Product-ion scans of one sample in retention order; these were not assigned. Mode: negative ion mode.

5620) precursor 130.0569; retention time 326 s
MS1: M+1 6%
-----
41.9999:100
128.0349:100
71.0144:67
57.0358:33
66.0386:33
70.0337:33
82.0331:33
130.0575:33
41.0050:29
59.0140:29
-----

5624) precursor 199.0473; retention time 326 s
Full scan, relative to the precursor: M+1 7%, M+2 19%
-----
125.0001:100
94.9918:29
78.9618:21
106.9906:11
88.0400:9
122.9830:2
180.9869:2
43.0022:2
57.9704:2
76.9802:2
-----

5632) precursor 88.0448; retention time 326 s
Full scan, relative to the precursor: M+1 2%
-----
45.0025:100
42.0354:50
72.0139:50
40.0211:43
43.0243:43
45.9235:43
71.0192:43
-----

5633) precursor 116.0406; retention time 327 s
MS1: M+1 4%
-----
42.0008:100
44.0134:100
59.0129:86
60.0157:86
88.0426:86
89.0171:86
-----

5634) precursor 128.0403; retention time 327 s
-----
88.0387:100
42.0017:21
44.9997:21
57.9607:21
83.9586:21
86.0237:21
-----

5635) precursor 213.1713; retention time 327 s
-----
78.9593:100
83.0507:67
40.0202:33
82.0662:33
138.9866:33
152.9995:33
41.9963:29
59.0140:29
62.9655:29
71.0132:29
-----

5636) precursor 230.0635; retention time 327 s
-----
86.0263:100
88.0413:100
61.9869:67
63.9596:67
100.0751:67
108.0135:67
168.0130:67
59.0161:33
66.0363:33
71.0132:33
-----

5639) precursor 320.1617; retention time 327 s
-----
61.9869:100
242.0710:7
148.0428:4
102.0586:3
103.0605:3
112.0390:3
128.0333:3
129.0371:3
190.0669:3
257.1492:3
-----

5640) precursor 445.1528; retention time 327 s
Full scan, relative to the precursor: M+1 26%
-----
61.9891:100
385.2431:8
312.1603:5
366.1691:5
59.0140:3
113.0258:3
124.0075:3
204.9678:3
223.0320:3
251.0828:3
-----

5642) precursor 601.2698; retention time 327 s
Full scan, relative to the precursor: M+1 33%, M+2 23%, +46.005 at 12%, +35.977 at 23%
-----
243.0997:100
133.0150:27
183.0782:27
287.1174:27
506.1858:27
113.0199:14
169.0566:14
191.0563:14
216.0526:14
234.0723:14
-----

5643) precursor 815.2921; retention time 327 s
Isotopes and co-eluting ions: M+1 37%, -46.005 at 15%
-----
243.1019:100
287.1245:100
61.9880:50
122.9752:50
141.0136:50
261.1148:50
683.3138:50
755.3328:50
797.3391:50
813.1866:50
-----

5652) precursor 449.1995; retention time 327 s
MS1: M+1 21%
-----
135.0372:100
126.0549:67
257.1153:54
132.0685:40
133.0507:40
351.2463:40
405.1888:40
61.9902:27
73.0335:27
87.0105:27
-----

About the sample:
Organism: Haliotis discus hannai
MS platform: ABI Sciex 5600 TripleTOF
Preparation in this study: Hepatopancreas of three pooled abalones ground in liquid nitrogen, extracted with methanol:acetonitrile:water 2:2:1, dried and reconstituted; HILIC UHPLC (BEH Amide) on TripleTOF 6600, positive and negative mode.
Treatment: 31 °C acute heat for 3 hours
Material: hepatopancreas
Method: negative ion mode, HILIC
Acclimation: 30 °C for 62 days
This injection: heat exposure: group H exposure to 31°C for 3hours
Title: Metabolomics Adaptation of Juvenile Pacific Abalone Haliotis discus hannai to Heat Stress
